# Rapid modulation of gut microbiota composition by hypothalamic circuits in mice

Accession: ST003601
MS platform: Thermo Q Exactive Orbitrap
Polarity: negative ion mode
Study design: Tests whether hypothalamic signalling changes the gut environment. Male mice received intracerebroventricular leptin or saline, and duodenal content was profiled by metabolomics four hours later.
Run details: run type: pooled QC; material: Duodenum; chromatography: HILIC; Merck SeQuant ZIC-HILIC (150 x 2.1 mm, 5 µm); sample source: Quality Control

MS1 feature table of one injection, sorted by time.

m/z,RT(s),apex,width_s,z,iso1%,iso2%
339.094,129,9.0e4,13,-,-,-
164.048,129,5.5e4,76,-,-,-
91.017,129,3.4e4,30,-,-,-
133.052,133,6.2e5,20,-,-,-
464.302,133,5.3e5,17,-,-,-
224.057,133,4.8e5,10,-,-,-
272.125,133,4.8e5,10,-,-,-
308.102,133,3.3e5,10,-,-,-
335.121,133,3.1e5,10,-,-,-
182.998,133,3.0e5,108,-,-,-
631.350,133,2.7e5,13,1,34,-
515.305,133,1.1e5,26,-,-,-
374.165,133,7.6e4,30,-,-,-
140.011,133,6.8e4,82,-,-,-
106.006,133,5.2e4,95,-,-,-
181.052,136,5.8e5,10,-,-,-
491.229,136,4.5e5,13,-,-,-
349.003,136,4.1e5,13,-,-,-
182.983,136,3.9e5,20,-,-,-
376.144,136,3.9e5,17,1,20,-
330.167,136,2.0e5,13,-,-,-
203.998,136,1.9e5,13,-,-,-
356.154,136,1.1e5,20,-,-,-
645.330,136,1.0e5,13,-,-,-
659.346,136,1.0e5,13,-,-,-
531.299,136,9.4e4,16,-,-,-
427.234,136,8.2e4,23,-,-,-
73.971,136,7.6e4,72,-,-,-
182.975,136,6.3e4,26,-,-,-
137.000,136,4.7e4,72,-,-,-
122.026,136,4.1e4,66,-,-,-
319.140,139,5.7e5,13,-,-,-
229.120,139,3.7e5,10,-,-,-
253.018,139,3.3e5,13,-,-,-
202.073,139,3.0e5,13,-,-,-
225.986,139,2.9e5,13,-,-,-
388.180,139,2.9e5,17,1,27,-
381.229,139,2.7e5,17,-,-,-
366.144,139,2.2e5,10,-,-,-
209.013,139,2.0e5,13,-,-,-
390.196,139,1.9e5,17,-,-,-
173.047,139,1.5e5,13,-,-,-
160.898,139,6.0e4,46,-,-,-
109.042,139,4.5e4,59,-,-,-
817.504,142,6.9e5,17,1,57,-
132.869,142,5.0e5,56,-,-,-
146.047,142,4.7e5,10,-,-,-
351.018,142,3.9e5,13,-,-,-
150.982,142,3.6e5,13,-,-,-
117.009,142,3.2e5,13,-,-,-
347.135,142,2.1e5,13,-,-,-
289.020,142,1.5e5,13,-,-,-
136.864,142,1.4e5,40,-,-,-
299.000,142,1.3e5,13,-,-,-
245.114,142,1.1e5,23,-,-,-
152.979,142,1.1e5,23,-,-,-
181.035,142,1.0e5,20,-,-,-
200.021,142,7.3e4,13,-,-,-
162.895,142,6.9e4,33,-,-,-
169.015,142,5.5e4,30,-,-,-
149.029,142,5.1e4,17,-,-,-
177.042,142,4.8e4,36,-,-,-
154.027,142,4.5e4,36,-,-,-
242.947,146,3.6e5,13,-,-,-
178.001,146,3.2e5,17,-,-,-
423.180,146,2.6e5,10,-,-,-
450.198,146,2.4e5,10,1,34,-
503.214,146,2.2e5,13,-,-,-
463.155,146,2.1e5,17,-,-,-
244.944,146,2.1e5,13,-,-,-
196.039,146,2.1e5,13,-,-,-
223.058,146,2.0e5,13,-,-,-
793.504,146,1.9e5,17,-,-,-
540.336,146,1.8e5,17,-,-,-
417.214,146,1.7e5,17,-,-,-
79.957,146,1.3e5,23,-,-,-
373.151,146,9.3e4,20,-,-,-
191.021,146,9.0e4,33,-,-,-
376.180,146,8.0e4,20,-,-,-
439.071,146,7.3e4,20,-,-,-
287.125,146,6.6e4,13,-,-,-
493.245,146,5.3e4,43,-,-,-
136.016,146,3.7e4,33,-,-,-
334.133,149,2.6e5,20,-,-,-
203.021,149,2.6e5,17,-,-,-
538.320,149,2.4e5,20,1,31,-
403.155,149,1.4e5,13,-,-,-
183.005,149,1.3e5,72,-,-,-
293.051,149,1.0e5,20,-,-,-
91.002,152,5.8e5,30,-,-,-
262.003,152,4.2e5,13,-,-,-
367.013,152,3.8e5,17,-,-,-
134.866,152,2.8e5,53,-,-,-
271.005,152,2.6e5,20,-,-,-
381.137,152,2.5e5,13,-,-,-
413.218,152,1.6e5,17,-,-,-
445.208,152,1.3e5,13,-,-,-
579.391,152,1.1e5,13,-,-,-
126.032,152,6.6e4,88,-,-,-
121.031,152,5.6e4,92,-,-,-
